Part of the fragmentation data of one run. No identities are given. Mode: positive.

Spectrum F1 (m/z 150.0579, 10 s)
mz,intensity
105.0078,106
106.0319,130
150.0585,999

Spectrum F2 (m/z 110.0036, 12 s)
mz,intensity
82.0081,521
83.0067,70
84.0709,35
86.9867,831
87.9905,54
96.9820,144
98.0043,30
99.9588,27
100.0189,680
101.0199,39
102.0229,27
104.9979,783
105.9976,178
106.9963,47
107.0149,47
110.0033,999

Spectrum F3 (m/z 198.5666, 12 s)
mz,intensity
84.9534,999
90.9761,86
91.0498,97
102.9519,97
105.0284,451
106.0300,127
110.0020,529
111.0063,160
128.0145,145
129.0154,220
130.0125,142
134.9902,97
142.9477,130
148.0240,164
151.0285,112
157.9728,93
157.9905,130
158.9828,108
169.1202,108
170.0484,127
174.0209,89
178.9980,198
181.0323,157
182.9350,89
188.9588,164
194.9987,101
195.0767,134
197.0038,116

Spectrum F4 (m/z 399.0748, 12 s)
mz,intensity
149.0579,176
160.9849,90
186.9178,105
197.0108,77
198.9376,92
200.9766,139
214.9174,311
215.0221,178
216.9492,152
218.9832,148
220.9797,131
232.9274,463
234.9629,375
236.9565,86
249.0400,129
250.9361,277
252.9697,126
285.0605,81
338.1078,79
348.9226,126
348.9489,111
366.9482,81
369.4001,86
370.8848,94
371.0904,101
378.9027,114
388.9173,137
399.0712,999

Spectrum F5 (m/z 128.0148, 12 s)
mz,intensity
82.0060,73
83.0090,11
84.9539,147
85.9570,15
86.9484,75
86.9860,52
88.9446,27
100.0227,15
101.0144,33
102.9602,11
104.9977,57
110.0033,356
111.0025,40
117.0413,19
118.0316,18
128.0157,999

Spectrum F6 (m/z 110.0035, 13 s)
mz,intensity
81.0397,54
82.0072,781
83.0088,190
84.0100,39
86.9875,564
87.9854,85
88.9769,76
90.9838,49
96.9949,59
97.9812,142
100.0189,999
102.0242,46
104.9985,740
106.9971,42
110.0037,926

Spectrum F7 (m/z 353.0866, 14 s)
mz,intensity
127.0340,181
145.0428,64
160.0125,64
170.9945,102
187.0147,66
191.0343,98
200.0406,66
202.9554,60
203.0551,266
245.0522,69
247.0452,67
255.0253,60
256.0727,53
257.0602,107
263.0555,195
264.0638,209
272.0646,999
272.2807,66
273.0823,223
281.0674,340
305.0641,102
307.0646,62
309.0473,64
312.9433,69
321.0822,72
335.0836,79
351.0862,71
353.0834,462

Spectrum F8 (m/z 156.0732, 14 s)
mz,intensity
81.0362,12
84.0616,14
85.0212,14
95.0519,38
109.9961,12
110.0660,578
114.0246,25
114.9800,13
117.0165,18
120.0203,123
126.0222,17
128.0146,47
130.0114,13
130.9991,19
134.9824,14
135.0286,15
138.0462,13
138.0742,12
146.0253,22
150.0221,11
156.0725,999

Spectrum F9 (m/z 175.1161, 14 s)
mz,intensity
85.0166,8
93.0611,9
98.0520,7
112.0686,8
112.0836,13
113.0653,57
114.0374,9
114.0507,9
114.9544,7
115.0251,12
115.0837,9
116.0223,6
116.0658,100
128.9446,6
130.0612,8
130.0966,25
130.9959,7
131.1000,7
132.0285,6
142.0651,7
156.0326,15
157.1047,12
158.0871,77
159.0731,411
160.0744,34
164.0193,9
167.0204,21
175.1164,999

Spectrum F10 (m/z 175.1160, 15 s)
mz,intensity
84.0185,8
84.0750,9
85.0222,13
112.0655,11
113.0643,80
114.0490,9
115.0502,13
115.0810,42
116.0658,109
116.9588,8
117.0689,14
128.1000,21
130.0929,57
137.0200,12
141.0283,9
141.0616,8
142.0676,14
146.9920,10
156.0143,13
157.0870,9
158.0918,55
159.0724,651
160.0736,44
161.0114,13
165.0351,9
168.0374,9
173.0851,8
175.1155,999

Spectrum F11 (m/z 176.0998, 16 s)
mz,intensity
98.0416,11
112.0727,14
113.0664,117
115.0826,23
116.0655,82
118.0467,13
130.0920,55
140.0694,13
147.0227,11
156.0378,10
157.1070,14
158.0878,24
159.0726,999
160.0760,57
167.0510,14
173.0284,11
176.0992,293

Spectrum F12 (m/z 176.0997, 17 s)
mz,intensity
74.9687,17
104.1025,28
112.0586,38
113.0687,59
114.0496,17
115.0838,24
116.0647,31
118.0528,34
128.0752,29
130.0433,22
130.0948,81
133.0963,42
134.0200,20
140.0697,17
146.0186,19
146.9924,33
156.0309,49
157.0007,20
158.0874,41
158.1901,19
159.0227,21
159.0736,999
160.0807,26
163.0292,26
164.0280,21
165.0515,22
170.0041,21
176.1000,296

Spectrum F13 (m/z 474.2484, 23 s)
mz,intensity
86.0901,288
87.0942,41
105.0262,32
132.0977,999
133.0965,117
140.0647,24
148.0452,26
163.0713,371
164.0726,49
168.0739,23
182.0853,48
198.0753,38
211.0702,32
231.1440,24
233.0644,23
234.0371,31
256.9648,28
261.0921,23
262.1129,24
272.9701,52
293.1038,23
299.0834,36
315.1612,24
316.0863,23
337.1065,28
338.1221,32
359.0703,24
393.9890,24

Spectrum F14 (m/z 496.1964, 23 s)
mz,intensity
86.0907,51
123.0411,63
132.0980,46
136.0718,116
149.0572,55
165.0488,122
182.0791,999
183.0810,206
225.0434,61
251.0571,65
261.1040,46
281.0731,40
287.9680,42
293.0090,48
331.1113,93
337.1025,195
338.0984,95
339.0215,44
349.1137,44
352.9471,69
362.0622,61
364.9664,53
365.1329,90
366.1450,74
367.2385,48
370.0204,55
471.2400,74
493.2265,57

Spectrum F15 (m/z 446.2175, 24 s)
mz,intensity
86.0902,171
87.0921,23
88.0382,11
131.0784,11
132.0971,999
133.1013,109
149.0297,12
149.0575,45
187.0734,12
233.0694,16
234.0777,11
276.1427,10
292.0215,15
322.0667,11
322.1157,10
332.1781,11

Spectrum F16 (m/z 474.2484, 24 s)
mz,intensity
86.0911,29
87.0861,35
99.0760,35
132.0981,999
133.1029,100
143.0250,30
150.1118,35
154.0818,38
163.0717,388
233.0811,66
261.0394,29
261.1293,34
263.1277,27
285.0663,28
313.0461,47
323.2542,33
324.1743,29
334.9971,32
337.1037,44
338.0219,29
339.1011,35
351.9870,27
357.0618,29
365.1351,34
369.0271,27
391.2096,32
392.1169,33
457.0952,28

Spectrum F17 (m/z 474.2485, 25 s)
mz,intensity
85.0440,57
86.0916,215
87.0951,39
113.0636,84
132.0973,999
133.0983,102
149.0652,56
163.0681,241
164.0641,75
182.0429,46
197.0410,43
231.0495,43
233.0327,36
233.0753,43
269.1418,49
291.1089,41
301.0855,38
308.0731,43
328.0571,56
336.0861,41
337.1014,103
338.1035,59
375.0697,36
376.8850,43
379.1067,47
385.1265,39
400.1564,56
446.8218,36

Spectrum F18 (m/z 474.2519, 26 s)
mz,intensity
86.0890,166
132.0966,999
150.1096,50
163.0723,422
179.0727,56
209.0431,68
213.0362,48
215.0429,40
231.9638,46
233.0731,50
243.0215,42
259.0783,44
266.9093,46
279.0371,48
282.9955,48
287.0176,42
310.9177,48
337.1013,182
354.1445,58
355.0879,70
357.0049,46
361.0200,40
377.0275,52
378.0803,52
383.3987,48
394.0189,44
410.0424,60
472.3535,58

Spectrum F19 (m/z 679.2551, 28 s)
mz,intensity
149.0558,28
164.9196,30
215.0218,39
223.1124,41
287.0812,28
309.0506,26
316.1355,28
337.1028,418
338.1042,79
338.1481,31
338.2042,27
359.0988,31
365.1369,999
366.1404,115
367.1393,35
371.0555,26
399.1377,28
401.0655,30
422.1760,39
429.1439,34
437.0472,27
466.9656,26
479.0270,35
482.5424,35
483.0451,34
497.0244,39
549.0273,32
551.9933,35

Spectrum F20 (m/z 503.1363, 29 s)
mz,intensity
152.9892,79
155.0397,92
172.9974,105
177.0146,164
187.0567,85
216.0624,95
227.1012,76
233.0768,145
238.9766,92
240.0519,79
254.9943,92
269.0504,89
296.0201,115
305.0757,92
313.0538,85
327.0682,135
329.0367,76
337.0988,99
339.0569,76
341.0852,270
343.0733,89
362.1813,99
377.2278,95
389.0187,102
397.0437,95
398.7720,99
412.0846,76
503.1375,999

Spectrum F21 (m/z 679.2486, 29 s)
mz,intensity
149.0504,24
157.0447,20
165.0376,24
183.0616,28
183.0823,29
206.9226,27
308.8750,28
335.0213,36
337.1070,504
338.1055,83
339.1241,29
365.1351,999
366.1404,171
367.2054,25
378.1183,25
378.9605,29
381.0359,22
434.8901,34
487.0755,23
511.9353,31
513.0851,29
526.5058,22
558.2460,25
563.4926,36
564.9944,22
575.0557,27
585.0980,25
590.2563,27

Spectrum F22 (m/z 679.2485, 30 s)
mz,intensity
149.0439,26
251.1074,31
267.0824,41
283.0515,26
336.9464,35
337.1040,469
338.1066,186
339.1157,43
363.1584,29
365.1373,999
366.1394,270
367.0993,46
367.1268,41
389.9237,31
465.1305,33
467.0723,30
472.0454,25
487.0311,25
490.9784,26
494.4635,29
520.9839,29
537.0693,26
564.4899,30
574.6253,41
581.1129,25
632.5298,25
638.3194,28
676.6840,31

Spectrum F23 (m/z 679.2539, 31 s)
mz,intensity
105.0309,32
164.0772,42
256.1193,39
266.8657,35
318.9754,43
337.1035,396
337.3107,43
338.1044,88
339.0940,43
341.2633,37
365.1361,999
366.1383,267
367.1409,80
371.9305,42
373.9014,45
379.0262,35
425.5139,68
435.0941,32
448.0805,45
452.0759,43
471.1299,34
486.5251,40
498.0758,42
508.8960,35
520.6140,45
575.2417,35
622.0284,34
676.3227,45

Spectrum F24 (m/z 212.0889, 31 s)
mz,intensity
87.0371,43
105.0250,271
106.0325,27
126.0511,234
128.0313,30
128.9462,60
133.0286,53
137.0558,63
138.9921,47
139.0681,40
139.9704,49
140.1195,29
147.9722,36
149.0556,999
150.0584,83
151.0626,29
152.0634,33
153.0874,34
154.9845,39
155.0061,33
166.0800,30
168.0129,47
182.0419,37
193.0975,77
194.0829,33
195.0763,32
199.9977,52
212.0877,784

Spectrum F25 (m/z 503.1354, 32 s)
mz,intensity
145.0428,70
157.0444,61
160.0609,67
163.0579,64
192.1309,85
239.0765,61
247.0386,61
289.0548,85
310.9370,64
312.9939,61
323.0827,73
325.0719,61
336.9797,91
338.1076,106
340.0188,85
340.0728,67
341.0847,203
367.0538,61
368.0427,61
369.0692,115
403.1001,64
403.1307,88
425.9355,64
432.9249,79
469.0970,85
474.0485,79
486.3656,82
503.1346,999

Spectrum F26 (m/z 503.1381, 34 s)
mz,intensity
129.0533,59
131.0436,74
142.9333,54
189.0706,65
218.0606,52
220.9535,79
225.0933,106
248.9983,61
267.0878,52
292.9510,63
301.0623,74
305.0494,63
314.9515,65
316.9678,61
319.0770,52
328.0250,63
337.1117,65
338.1138,59
340.0853,77
341.0850,274
342.1021,50
343.0923,50
367.1165,56
372.9781,56
388.0674,65
440.1843,81
468.8771,63
503.1353,999

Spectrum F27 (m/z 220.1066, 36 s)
mz,intensity
81.0646,33
86.0871,51
95.0544,70
103.0368,45
132.0745,53
133.0987,51
134.0404,41
136.9324,58
150.0241,43
169.9614,88
172.9440,33
173.1272,109
174.0973,39
175.1032,35
176.1151,999
177.1217,228
190.0620,58
196.9941,45
207.9766,41
213.9678,35
217.0245,31
220.1052,179

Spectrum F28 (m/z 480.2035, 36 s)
mz,intensity
85.0214,61
120.0770,244
149.0512,75
150.1173,49
157.0467,65
163.0760,53
164.8958,55
166.0517,51
166.0821,999
167.0766,79
168.0869,49
181.0524,67
182.0385,67
199.0674,49
212.9153,65
228.9759,43
269.2221,51
280.9056,45
283.2011,65
295.0431,49
303.0890,106
313.0952,45
337.1048,151
342.0752,43
347.0923,55
349.0082,55
365.0929,45
387.2377,45

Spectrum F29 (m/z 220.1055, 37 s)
mz,intensity
82.0603,41
83.0439,42
95.0554,93
105.0273,44
126.9663,33
131.0619,42
132.0755,42
140.0666,33
141.0473,47
171.0494,54
173.1255,28
176.1146,999
177.0390,46
177.1189,171
177.9463,38
182.9754,49
198.0148,33
207.0463,46
213.9653,44
220.1019,173

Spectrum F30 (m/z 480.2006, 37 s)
mz,intensity
120.0765,194
121.0752,38
131.0438,38
135.0001,46
149.0542,40
166.0839,999
167.0879,158
168.1168,44
172.0927,38
193.0418,53
197.0798,65
213.0397,36
246.0143,53
261.0653,44
282.0682,44
326.9474,38
337.0494,120
337.1063,239
355.0511,36
377.0186,40
382.9171,47
386.9526,59
387.2013,40
389.1871,36
404.9847,34
424.7929,30
478.2174,51
478.2754,46

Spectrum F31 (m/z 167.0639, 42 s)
mz,intensity
84.9541,111
102.9642,24
120.0766,999
121.0801,102
125.0500,18
125.9771,35
127.0252,26
131.0455,30
141.0531,18
142.9485,30
149.0560,21
152.0405,16
159.0658,30
163.0224,26
167.0665,89

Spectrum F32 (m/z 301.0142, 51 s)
mz,intensity
95.0423,60
98.9708,73
136.0988,52
139.0320,62
150.0928,62
157.0791,98
169.0590,81
183.0418,79
186.0853,231
204.0216,62
207.0524,54
220.0540,54
221.0556,999
222.0596,204
222.1264,43
223.0545,301
235.1120,90
237.0657,84
242.1019,43
249.9530,43
257.0155,68
299.0381,65
301.0103,195

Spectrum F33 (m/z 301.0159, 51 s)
mz,intensity
134.0544,35
149.0025,51
157.0674,27
163.0753,69
169.0457,33
175.9735,35
185.0775,127
186.0820,237
195.0629,38
204.0482,46
211.0544,37
219.0445,25
221.0571,999
221.1552,30
222.0621,140
223.0564,193
236.0565,32
256.0818,49
262.9757,32
265.0399,29
267.0403,30
269.0134,32
283.0407,46
285.0583,25
299.1211,37
301.0200,100

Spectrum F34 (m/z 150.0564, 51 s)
mz,intensity
105.0299,866
106.0300,352
132.0012,213
150.0582,999

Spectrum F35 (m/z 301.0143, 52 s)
mz,intensity
97.0604,51
139.1076,55
152.0298,66
162.0781,55
167.0678,33
168.0488,71
169.0601,92
170.0571,79
171.0726,48
174.1113,44
175.0787,59
184.0681,51
186.0832,282
193.0275,53
205.0246,39
220.0523,123
221.0575,999
221.1127,44
222.0620,139
223.0579,213
224.0583,35
230.0181,48
240.1245,46
267.0480,42
277.9415,60
283.0443,49
290.0828,40
299.1797,59

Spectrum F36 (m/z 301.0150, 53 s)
mz,intensity
136.0549,24
146.0695,49
149.0056,24
158.0818,43
169.0415,24
184.1034,29
184.1392,24
185.0803,96
186.0872,187
187.0882,38
202.1096,42
204.0320,27
204.9254,24
209.1750,24
219.0354,24
221.0566,999
222.0592,82
223.0528,194
227.0466,17
239.0869,19
244.0153,18
247.0209,17
267.1318,21
272.1381,46
301.0130,175

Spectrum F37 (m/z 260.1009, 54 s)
mz,intensity
81.0698,500
86.0900,500
97.0600,699
103.0341,674
105.0294,999
110.0631,699
116.9570,549
134.9370,674
143.1021,749
160.0989,649
171.0216,524
191.0561,549
199.1264,649
205.0200,424
214.0913,949
215.9784,599
219.0408,599
235.9363,574
237.0692,749
239.0531,549
243.1397,500

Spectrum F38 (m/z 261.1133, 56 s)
mz,intensity
85.0592,317
170.0853,168
172.9505,159
212.9957,243
214.0966,999
219.0217,196
221.0570,205
224.0733,299
227.1664,271
230.0812,271
243.0945,168
243.1367,355
257.0279,401

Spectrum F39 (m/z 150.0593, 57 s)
mz,intensity
85.0439,190
105.0278,999
115.9840,85
131.9974,95
150.0587,724

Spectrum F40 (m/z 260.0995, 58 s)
mz,intensity
97.0175,376
109.0222,304
110.0689,521
123.0395,261
132.1001,232
136.9164,290
155.0708,290
165.0017,420
190.0826,391
195.0874,478
197.1238,637
203.0015,463
205.0630,608
209.0733,348
214.0928,999
214.1472,319
215.1377,333
219.0559,304
223.0511,275
227.1722,290
232.0424,304
233.0399,275
241.0117,232
243.1336,362
245.1704,290
249.9595,348

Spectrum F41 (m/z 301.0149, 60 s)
mz,intensity
109.0246,33
121.0579,52
124.1186,43
125.0917,36
130.0619,38
131.0635,37
145.0446,57
157.0827,31
182.0350,37
184.0797,41
184.8954,27
185.0805,106
186.0887,268
188.0770,33
198.0238,47
204.0340,60
219.0389,60
220.0450,34
221.0554,999
222.0611,203
223.0540,220
224.0606,31
243.0777,45
254.0178,28
267.0845,43
269.0757,28
281.0464,34
301.0134,249

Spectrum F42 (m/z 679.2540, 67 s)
mz,intensity
214.0213,29
215.0305,33
239.0849,18
271.1093,22
277.1086,21
336.9959,19
337.1024,467
338.1024,75
338.1627,18
339.0862,31
340.9454,25
355.0905,20
363.1696,24
365.1338,999
366.1435,148
367.1418,38
383.0740,24
386.0444,32
413.0779,24
443.0475,23
449.8879,32
486.9896,19
501.0351,18
539.0289,23
542.9786,31
574.9248,23
598.2960,22
676.8252,26

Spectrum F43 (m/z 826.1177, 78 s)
mz,intensity
170.0527,55
188.0676,105
189.0759,58
205.1019,154
206.0964,119
233.0675,61
337.1069,119
337.1376,61
353.9479,47
376.8380,67
461.4743,61
494.9578,55
498.7596,76
523.9641,79
554.8064,47
566.9199,50
573.1383,99
576.8848,90
585.7758,79
616.9763,58
617.4534,93
622.0284,999
623.0432,288
644.0214,58
651.6366,64
677.9512,55
693.0229,73
790.7743,99

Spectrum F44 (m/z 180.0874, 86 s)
mz,intensity
133.0270,62
143.1005,59
157.9682,54
161.0558,43
166.0565,64
169.0553,62
171.0824,999
180.0886,340

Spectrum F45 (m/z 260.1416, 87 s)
mz,intensity
86.0885,445
125.0970,155
126.0911,406
132.0985,490
143.1044,528
167.0163,116
171.0731,168
173.0316,129
180.0894,999
183.9123,155
189.9711,135
191.9335,168
197.1204,116
199.0512,122
205.0283,116
205.0707,129
210.9452,110
213.9903,155
217.0762,122
220.0281,110
225.0173,135
226.0786,135
231.0195,135
231.0818,419
237.0004,142
244.1091,129

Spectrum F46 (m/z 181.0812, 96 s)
mz,intensity
119.0689,85
130.9491,104
157.0311,189
159.9704,99
181.0793,999

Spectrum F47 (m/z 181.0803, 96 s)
mz,intensity
90.9378,59
106.9379,85
125.0535,63
131.9719,82
136.1050,63
137.0625,104
139.0337,100
140.9477,89
141.9585,123
152.0196,108
159.9665,241
165.0852,182
181.0815,999

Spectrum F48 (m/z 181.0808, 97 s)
mz,intensity
93.0129,106
123.0376,65
124.0395,44
124.0696,79
141.9494,57
149.0586,85
159.9613,188
172.9515,55
178.9962,74
181.0798,999

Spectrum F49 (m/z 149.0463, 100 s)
mz,intensity
97.0016,209
105.0284,999
115.9704,164
124.0270,177
141.9644,183

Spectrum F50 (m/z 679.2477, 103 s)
mz,intensity
197.0335,17
233.0775,14
336.9223,19
337.0654,40
337.1045,424
338.0981,93
339.1080,14
364.8627,24
364.9559,14
365.0740,35
365.1366,999
366.1392,165
366.2241,14
367.1379,40
387.0444,25
409.0756,20
429.0298,17
429.8947,31
465.0641,20
468.5394,26
501.8803,28
520.0198,19
520.9566,24
541.5362,27
585.8448,16
588.0209,16
613.9009,14
628.6307,17

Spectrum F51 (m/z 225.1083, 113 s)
mz,intensity
79.0477,74
127.1072,47
137.0190,55
146.9557,55
151.0438,66
153.0938,178
154.9386,74
161.9384,55
165.0799,60
177.9798,44
179.0486,121
182.9458,55
191.0548,55
203.0516,47
204.9729,63
210.1505,74
213.9723,55
215.0625,77
225.1048,999

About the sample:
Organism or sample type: Homo sapiens
Mass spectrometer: maXis
Material: skin
Clinical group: healthy
Study: DrugMetabolism
MassIVE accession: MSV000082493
